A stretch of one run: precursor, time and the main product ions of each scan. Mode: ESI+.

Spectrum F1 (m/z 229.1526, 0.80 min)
103.075 281
116.078 377
118.088 710
125.076 289
133.018 318
145.009 259
147.952 274
167.912 237
183.111 414
184.970 215
188.957 252
191.176 296
210.049 326
210.183 326
227.075 266
229.151 999

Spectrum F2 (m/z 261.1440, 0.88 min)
102.055 328
122.093 320
127.110 211
132.101 351
144.111 414
146.022 250
152.949 312
169.025 265
170.135 219
181.945 328
195.051 429
197.127 187
198.116 281
220.084 304
222.925 375
241.099 148
242.144 203
243.136 710
243.230 242
244.112 999
245.120 336
259.119 281
259.155 320

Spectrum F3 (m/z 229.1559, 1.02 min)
101.060 354
111.079 469
116.073 407
135.055 318
139.112 274
147.012 292
156.983 433
168.927 230
184.124 318
185.037 345
191.173 345
207.124 416
210.033 310
211.168 407
213.157 203
223.103 310
227.078 327
227.114 345
227.171 477
229.157 999

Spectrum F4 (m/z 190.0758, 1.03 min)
115.055 999
117.057 481
117.854 452
119.071 349
126.984 302
134.955 528
140.956 377
142.064 320
143.067 377
144.074 405
145.083 537
145.107 358
146.059 763
146.089 377
147.066 481
148.830 122
154.932 471
167.982 349
188.071 311
188.115 368

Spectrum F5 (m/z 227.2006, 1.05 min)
109.099 480
113.962 480
115.040 443
118.087 557
147.121 569
155.925 253
166.969 430
172.208 114
181.063 607
183.111 999
186.956 569
207.204 607
210.044 519
225.117 645

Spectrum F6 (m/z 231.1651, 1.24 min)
115.055 293
116.069 269
117.073 256
147.031 206
154.057 281
190.965 281
211.113 281
215.184 225
229.110 187
229.153 999
229.218 250

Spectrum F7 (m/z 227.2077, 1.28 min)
105.075 999
116.073 744
128.945 881
138.076 176
143.963 568
145.926 666
163.936 881
167.090 607
182.942 294
187.025 215
209.188 548
211.113 646

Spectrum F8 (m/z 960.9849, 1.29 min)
160.020 167
253.083 500
321.211 666
482.918 729
497.228 687
503.380 687
520.864 708
567.150 541
581.118 999
584.847 729
596.305 625
626.470 479
695.998 895
700.026 770
703.490 687
714.955 916
730.449 625
784.863 208
821.655 520
824.762 583
834.036 604
835.111 520
917.954 833
937.730 354
940.316 437
950.137 250
950.941 729
951.653 375
957.944 666
958.004 604

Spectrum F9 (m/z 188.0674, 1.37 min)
84.930 767
97.990 397
109.101 575
115.057 424
118.064 753
125.926 411
126.856 233
141.981 602
142.064 999
143.074 643
144.042 493
144.080 657
145.093 684
146.059 506
147.060 575
148.954 397
160.068 479
165.983 301
167.961 575
168.139 671
170.052 452

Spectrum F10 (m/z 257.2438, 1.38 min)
95.979 545
117.088 651
135.115 757
195.068 530
195.165 620
199.918 454
211.206 257
218.931 333
219.211 999
220.220 635
229.212 454
255.232 303

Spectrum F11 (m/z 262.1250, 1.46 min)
120.081 581
130.051 500
132.098 581
165.925 465
196.056 139
198.816 151
210.885 197
217.943 418
244.120 465
245.115 999
246.131 604
246.884 163
254.946 441

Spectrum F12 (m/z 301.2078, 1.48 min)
113.057 577
179.060 903
239.245 999
240.231 864
258.255 807
259.263 730
271.263 557
285.182 807
285.242 230
286.184 538
299.156 557

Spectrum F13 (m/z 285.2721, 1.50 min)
113.135 811
121.095 980
162.804 999
186.163 622
227.984 584
229.212 792
243.239 773
257.248 679
261.244 358
265.151 584
265.252 660
267.956 698
283.145 679

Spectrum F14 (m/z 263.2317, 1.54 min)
132.098 256
132.145 71
134.051 407
149.131 389
163.152 177
166.988 265
174.041 256
197.107 44
245.230 292
247.940 248
259.004 150
261.135 999
261.196 221

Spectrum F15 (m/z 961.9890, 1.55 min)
328.220 225
458.045 294
507.264 214
510.983 173
540.089 191
576.469 133
601.986 127
606.144 162
651.651 110
693.942 196
694.954 208
741.725 179
755.053 312
826.066 185
826.989 110
840.845 231
887.352 75
914.961 156
921.994 144
947.244 81
958.007 167
958.986 156
959.060 87
959.140 156
959.965 999
961.985 139

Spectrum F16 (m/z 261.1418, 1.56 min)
105.073 350
111.081 111
130.046 316
132.102 999
132.963 171
153.938 427
154.094 307
194.948 324
198.109 359
203.065 435
212.184 452
215.137 179
219.084 222
219.934 324
221.116 418
221.137 85
223.097 248
226.158 401
234.958 307
244.118 239
244.146 94
244.233 265
245.130 435
259.254 376
261.144 461

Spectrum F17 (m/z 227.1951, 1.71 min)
116.074 818
118.088 863
156.968 560
158.959 757
183.116 666
191.182 182
192.179 454
196.910 530
209.145 560
210.044 515
225.111 999

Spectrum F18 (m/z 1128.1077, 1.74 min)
188.069 999
205.093 574
209.091 351
209.097 330
209.109 425
210.062 351
274.934 191
326.383 276
433.201 404
588.864 340
616.675 308
625.923 53
678.883 500
718.264 510
789.403 404
887.827 308
900.969 181
902.864 531
911.742 128
919.451 276
921.997 733
922.986 276
923.045 340
943.982 276
946.056 117
987.504 372
1059.326 308

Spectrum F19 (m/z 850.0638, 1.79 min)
189.151 126
217.089 71
237.945 134
271.155 212
319.929 260
351.907 47
405.205 315
412.962 315
431.930 79
432.948 252
434.104 118
442.052 299
444.953 291
488.761 212
513.970 165
514.101 79
543.954 212
551.149 299
563.960 181
567.914 220
584.968 197
588.000 275
625.962 393
634.070 236
634.150 142
655.997 322
675.989 440
679.407 299
780.631 275
799.225 94
808.006 999
812.712 260
829.880 212
839.650 150

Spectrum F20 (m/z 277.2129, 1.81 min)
146.075 999
183.196 182
194.910 599
203.048 672
205.095 599
221.116 381
234.004 781
260.133 545
275.112 472
275.260 508

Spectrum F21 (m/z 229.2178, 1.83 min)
104.067 683
110.972 824
116.071 824
116.149 491
157.992 683
165.164 999
183.110 894
188.954 578
191.080 561
191.179 631
214.143 508
227.126 666
229.217 596

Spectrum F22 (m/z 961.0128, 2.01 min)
383.442 674
415.652 302
467.159 511
533.109 186
546.728 488
603.471 952
631.836 883
634.992 836
663.789 999
696.907 836
706.084 441
710.056 534
734.090 743
769.974 836
775.340 697
790.493 929
794.068 976
805.895 767
820.481 581
825.980 418
835.060 767
851.595 743
858.953 790
876.783 883
883.650 558
933.164 558
941.476 348
957.969 372
958.838 860
959.405 929

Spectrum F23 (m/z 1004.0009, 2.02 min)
406.034 254
461.959 420
620.021 380
623.987 159
718.850 222
725.788 159
735.363 262
810.585 293
924.375 317
931.129 174
932.648 111
937.352 119
942.618 222
943.973 999
944.948 166
944.997 230
945.260 198
945.462 143
946.000 214
946.117 95
983.529 127

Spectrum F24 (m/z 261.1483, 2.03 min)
103.052 187
121.099 170
124.005 179
126.993 115
130.048 136
132.093 179
132.099 174
152.116 162
152.133 64
175.145 191
188.074 213
198.112 217
200.095 162
205.084 77
216.119 149
229.245 162
243.143 217
244.119 548
245.095 115
259.132 213
261.145 999

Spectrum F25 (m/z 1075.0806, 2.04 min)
101.082 400
135.002 410
144.078 430
154.096 999
157.045 629
157.083 539
229.028 330
442.805 370
523.949 240
534.166 330
646.023 370
649.782 420
660.741 250
678.001 150
760.005 270
791.490 230
816.870 569
871.434 180
872.010 280
892.761 300
913.497 120
943.989 549
944.905 280
944.990 260
999.076 240
1008.073 80
1038.877 320
1060.174 260

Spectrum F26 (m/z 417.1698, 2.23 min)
172.885 605
203.099 757
207.095 590
213.151 726
233.106 666
260.014 620
283.148 590
284.815 832
303.218 666
312.120 999
323.191 848
334.170 560
363.231 378
381.173 620
382.355 620
384.663 757
385.135 378
387.224 560
388.168 802
402.193 636
404.256 227
411.713 711
414.654 469
415.185 363

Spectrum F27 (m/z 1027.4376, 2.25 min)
110.071 709
211.116 596
222.079 387
280.129 628
346.911 999
347.070 451
348.135 612
373.087 596
504.198 548
508.241 435
537.266 677
548.586 596
555.474 419
596.266 644
637.276 419
641.629 500
681.592 419
690.527 677
715.194 532
734.306 516
793.344 145
827.588 612
834.714 419
873.073 306
880.399 306
884.064 177
922.005 129
943.985 660
962.106 725
1001.902 435

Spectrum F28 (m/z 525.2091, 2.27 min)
121.040 490
174.903 361
188.047 324
219.075 370
260.030 324
269.123 398
343.671 426
350.140 472
351.075 250
395.203 435
431.520 500
470.205 629
487.728 305
499.463 684
502.206 518
502.546 444
504.850 500
507.887 222
516.205 555
520.528 407
521.250 472
522.164 426
522.474 527
522.575 435
522.806 416
523.311 222
525.211 999

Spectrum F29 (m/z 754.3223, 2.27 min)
141.983 647
180.103 394
277.945 563
315.130 464
327.178 380
339.118 478
379.876 267
388.149 521
400.196 478
403.156 450
407.146 788
445.179 352
450.938 591
492.941 394
495.003 450
495.153 577
497.286 478
498.831 380
505.114 732
587.058 549
596.553 521
607.266 352
617.130 802
620.526 689
643.017 394
665.307 549
671.306 549
679.432 309
694.298 436
705.466 886
709.028 535
721.788 422
740.667 633
750.695 661
752.091 745
754.328 999

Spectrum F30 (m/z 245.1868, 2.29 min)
101.074 295
102.885 223
107.063 229
121.102 223
155.076 90
184.140 229
187.883 60
198.129 271
199.182 66
201.130 180
211.119 349
216.151 217
227.093 193
227.117 175
229.107 259
241.216 271
243.062 307
243.127 301
243.233 325
245.189 999

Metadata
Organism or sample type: Homo sapiens
Mass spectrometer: maXis
Preparation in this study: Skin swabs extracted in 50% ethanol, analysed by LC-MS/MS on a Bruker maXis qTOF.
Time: day 10
Material: facial skin swab
Study: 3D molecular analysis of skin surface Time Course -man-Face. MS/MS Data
